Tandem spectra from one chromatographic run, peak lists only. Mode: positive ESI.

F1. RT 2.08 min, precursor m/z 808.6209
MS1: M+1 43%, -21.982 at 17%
# high [>33%]
808.620 184.081

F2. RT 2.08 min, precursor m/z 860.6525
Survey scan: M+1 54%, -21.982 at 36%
# high [>33%]
860.656 184.082
# low [<8%]
858.024 822.651 816.584 802.569 801.558 780.589 768.912 551.359 378.197 262.056

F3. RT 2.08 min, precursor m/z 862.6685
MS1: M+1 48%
# high [>33%]
862.674 184.079
# low [<8%]
860.656

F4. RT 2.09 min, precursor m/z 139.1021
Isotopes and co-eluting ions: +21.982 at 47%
# high [>33%]
112.035 109.078 103.058 96.048 95.033 94.035 93.048 81.962 81.042 78.037 68.051 67.058 66.927 56.967

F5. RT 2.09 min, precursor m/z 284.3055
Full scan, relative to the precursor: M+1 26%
# high [>33%]
266.291 136.067
# mid [8-33%]
211.091 152.062 109.049 83.095 81.075 69.072 60.079 57.034 44.932 44.048 43.055 40.946

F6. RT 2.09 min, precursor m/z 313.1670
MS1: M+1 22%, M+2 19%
# high [>33%]
136.063 120.085
# low [<8%]
266.291 116.996 107.071 103.061 95.093 93.069 91.054 89.059 85.103 72.046 71.078 43.053

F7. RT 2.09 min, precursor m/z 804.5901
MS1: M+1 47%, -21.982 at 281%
# high [>33%]
804.589 184.079
# low [<8%]
796.616 745.501

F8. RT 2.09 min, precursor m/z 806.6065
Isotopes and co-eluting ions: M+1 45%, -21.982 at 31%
# high [>33%]
806.607 184.081
# low [<8%]
804.593

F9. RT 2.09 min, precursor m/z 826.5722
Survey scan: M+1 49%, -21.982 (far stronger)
# high [>33%]
806.599
# mid [8-33%]
826.570 184.081
# low [<8%]
767.491

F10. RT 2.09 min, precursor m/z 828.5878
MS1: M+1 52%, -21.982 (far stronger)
# high [>33%]
828.591
# mid [8-33%]
769.520
# low [<8%]
826.582 817.492 767.495 730.554 645.507 212.996 196.228 184.081 146.989 129.862 86.101 68.032

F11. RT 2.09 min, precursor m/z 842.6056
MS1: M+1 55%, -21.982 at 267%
# high [>33%]
842.611 828.571 701.583
# mid [8-33%]
783.474 769.528 184.079
# low [<8%]
556.354 261.252 257.734 247.199 236.145 208.788 196.120 179.151

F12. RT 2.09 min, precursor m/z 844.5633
# high [>33%]
844.558
# mid [8-33%]
842.611 785.481 703.598 701.587 184.075
# low [<8%]
827.617 783.529 484.191 189.901 185.085 181.887 142.185 127.131

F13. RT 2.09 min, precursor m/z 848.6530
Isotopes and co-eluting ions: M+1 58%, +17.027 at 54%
# high [>33%]
848.655 184.081
# mid [8-33%]
844.578 703.610
# low [<8%]
789.508 207.015 204.767 198.160 197.233 186.065 175.018 109.868 85.039 53.017

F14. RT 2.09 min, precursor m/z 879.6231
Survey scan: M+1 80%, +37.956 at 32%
# high [>33%]
848.664 184.073
# mid [8-33%]
755.538 398.487 364.400 349.894 334.888 243.273 187.850 186.082 150.172 131.079 100.953 72.035

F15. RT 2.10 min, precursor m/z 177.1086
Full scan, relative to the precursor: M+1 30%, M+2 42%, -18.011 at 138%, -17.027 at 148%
# high [>33%]
132.048
# mid [8-33%]
160.076 142.072 134.097 130.077 118.067 117.066 115.057 104.052
# low [<8%]
106.070 95.039 91.058 60.047 59.051

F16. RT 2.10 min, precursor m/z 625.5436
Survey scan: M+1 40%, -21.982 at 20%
# high [>33%]
625.536 339.297 282.282
# mid [8-33%]
300.308 265.267 252.278 117.074 97.100 95.087 74.054 70.975 69.071 66.039 60.044

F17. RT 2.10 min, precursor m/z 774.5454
# high [>33%]
184.081
# low [<8%]
756.581 715.480 633.540 495.657 342.250 224.113 186.088 185.081 125.003 104.108

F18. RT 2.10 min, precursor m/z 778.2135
# high [>33%]
184.081
# low [<8%]
774.636

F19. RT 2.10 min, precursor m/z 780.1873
# high [>33%]
184.081
# low [<8%]
778.572

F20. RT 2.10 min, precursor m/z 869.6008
# high [>33%]
780.593
# mid [8-33%]
184.081

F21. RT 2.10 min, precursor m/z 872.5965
# high [>33%]
872.600
# mid [8-33%]
869.597 854.569 851.593 813.523 731.618 676.999
# low [<8%]
209.083 196.114 195.990 181.873 170.091 115.117 99.970

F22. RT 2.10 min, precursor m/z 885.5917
# high [>33%]
872.604 800.551 275.868 184.084
# mid [8-33%]
271.833 266.245 263.061 262.061 230.996 185.085 173.051 168.830 129.931 57.034

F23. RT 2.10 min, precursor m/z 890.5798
# high [>33%]
885.655 885.513 832.650 805.601 800.563 666.310 184.081
# mid [8-33%]
284.037 262.056 252.068 199.837 161.059 116.947 61.929

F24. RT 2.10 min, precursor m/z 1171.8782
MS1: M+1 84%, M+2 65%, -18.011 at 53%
# high [>33%]
1171.877 890.710 890.580 805.569 804.612 802.589 777.486 757.591 756.581 739.630 726.525 713.891 589.525 253.930

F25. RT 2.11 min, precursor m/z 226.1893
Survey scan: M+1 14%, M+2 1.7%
# high [>33%]
163.152 121.109 107.090 95.089 93.073 83.092 81.071 79.057 77.042 69.075 57.072 55.056
# mid [8-33%]
67.060 41.040

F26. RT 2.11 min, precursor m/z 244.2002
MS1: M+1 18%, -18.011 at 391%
# high [>33%]
180.181 163.154 121.105 107.088 97.103 95.087 93.071 83.087 81.073 69.070 55.055
# mid [8-33%]
130.069 67.056 57.072

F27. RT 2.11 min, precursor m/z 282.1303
# high [>33%]
150.079
# mid [8-33%]
180.183 95.086
# low [<8%]
163.156 136.068 134.102 124.115 121.105 83.087 81.075 77.042 71.085 69.071 57.074

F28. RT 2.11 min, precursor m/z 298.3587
# high [>33%]
298.358 136.063
# mid [8-33%]
61.012
# low [<8%]
150.080 97.029 75.029 74.100

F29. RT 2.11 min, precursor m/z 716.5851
# high [>33%]
716.578 575.527 184.081
# mid [8-33%]
650.469
# low [<8%]
86.097

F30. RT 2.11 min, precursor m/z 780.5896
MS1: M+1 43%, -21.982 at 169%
# high [>33%]
780.589 184.081
# low [<8%]
721.507

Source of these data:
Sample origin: Homo sapiens
Acquired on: ABI Sciex 6600 TripleTOF
Genotype: YEATS4 knockdown
Material: breast cancer cells
Strain: MCF-7
This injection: sample source: MCF-7 cell; chromatography: Reversed phase; ACQUITY UPLC BEH Amide (100 x 2.1mm,1.7um)
Dataset: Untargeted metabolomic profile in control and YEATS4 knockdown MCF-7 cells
